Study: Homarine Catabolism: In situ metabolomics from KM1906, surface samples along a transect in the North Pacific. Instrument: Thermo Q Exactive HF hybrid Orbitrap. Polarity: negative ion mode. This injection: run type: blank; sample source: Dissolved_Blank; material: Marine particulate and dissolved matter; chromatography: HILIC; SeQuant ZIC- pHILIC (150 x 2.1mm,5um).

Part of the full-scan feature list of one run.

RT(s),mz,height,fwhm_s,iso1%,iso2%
6,85.999,4.3e6,5,-,-
6,116.928,1.2e6,55,-,-
6,85.028,1.1e6,6,-,-
6,109.040,7.1e5,4,-,-
7,61.987,1.3e7,7,-,-
7,66.009,5.7e6,4,-,-
7,106.040,2.6e6,4,5,-
7,80.964,1.4e6,11,-,-
7,146.965,1.3e6,6,-,-
7,107.035,7.4e5,4,-,-
7,132.056,5.3e5,4,-,-
7,100.985,3.8e5,11,-,-
7,91.029,3.8e5,4,-,-
13,214.081,4.7e5,9,-,-
16,80.964,1.1e6,4,-,-
16,61.018,4.3e5,11,-,-
16,212.241,3.5e5,5,-,-
17,210.060,6.8e5,16,-,-
17,211.912,6.4e5,8,-,-
17,212.236,6.3e5,10,-,-
18,157.015,9.1e5,42,-,-
18,158.008,5.8e5,24,-,-
18,135.944,3.5e5,44,-,-
19,61.017,6.6e5,13,-,-
23,106.040,2.6e6,4,-,-
23,83.024,8.7e5,8,-,-
23,107.035,5.5e5,4,-,-
23,109.040,4.9e5,8,-,-
23,132.056,4.4e5,6,-,-
26,91.021,3.5e5,38,-,-
29,211.913,8.5e5,8,-,-
29,61.017,7.8e5,7,-,-
29,61.018,5.1e5,7,-,-
29,212.235,4.3e5,7,-,-
29,61.001,3.7e5,34,-,-
30,107.035,3.6e5,5,-,-
32,61.987,2.5e6,26,-,-
43,61.017,4.5e5,6,-,-
44,107.035,4.8e5,9,-,-
46,106.040,2.3e6,6,-,-
46,83.024,1.2e6,5,-,-
46,76.969,7.5e5,52,-,-
46,109.040,4.7e5,7,-,-
49,214.082,6.6e5,20,-,-
59,61.987,2.2e6,5,-,-
59,61.017,6.2e5,5,-,-
65,61.987,2.3e6,5,-,-
66,80.964,8.4e5,35,-,-
66,211.912,5.8e5,15,-,-
66,210.060,4.7e5,22,-,-
70,61.987,2.4e6,5,-,-
72,61.987,2.4e6,12,-,-
76,172.957,1.2e6,79,-,-
76,205.160,4.6e5,447,19,-
79,154.947,3.7e5,100,-,-
81,80.964,6.9e5,4,-,-
85,106.040,3.1e6,4,5,-
85,107.035,5.6e5,5,-,-
85,132.056,4.3e5,5,-,-
86,61.987,2.4e6,9,-,-
87,298.944,2.2e6,7,5,5
87,214.081,5.9e5,8,-,-
91,283.265,5.4e5,46,-,-
93,106.040,4.8e6,4,-,-
93,83.024,1.4e6,4,-,-
93,107.035,1.1e6,5,-,-
93,109.040,8.9e5,4,-,-
93,91.029,6.7e5,5,-,-
93,132.056,6.3e5,6,-,-
93,82.040,6.1e5,4,-,-
93,75.008,4.9e5,464,-,-
93,65.013,4.3e5,4,-,-
93,92.024,4.2e5,3,-,-
95,61.987,2.5e6,7,-,-
96,255.233,1.0e6,429,23,-
96,211.912,9.9e5,5,-,-
98,212.075,5.2e8,11,11,4
98,212.877,5.2e5,11,-,-
99,141.000,1.4e6,11,-,-
99,148.112,5.7e5,11,-,-
99,211.278,5.1e5,10,-,-
99,61.001,4.0e5,46,-,-
99,172.957,1.0e6,28,-,-
100,76.969,9.9e5,109,-,-
100,212.017,5.3e5,12,-,-
101,226.054,2.0e6,12,14,-
103,228.070,4.9e6,9,12,4
103,106.040,3.2e6,3,-,-
103,83.024,1.5e6,3,-,-
103,109.040,6.5e5,3,-,-
104,61.987,2.6e6,22,-,-
104,227.038,1.0e6,6,-,-
104,162.019,4.0e5,6,-,-
105,157.123,1.5e6,7,13,-
105,61.017,1.1e6,4,-,-
105,212.235,6.4e5,8,-,-
106,61.018,5.9e5,5,-,-
111,143.107,2.3e6,7,10,-
111,182.155,1.0e6,10,18,-
111,210.041,6.8e5,6,-,-
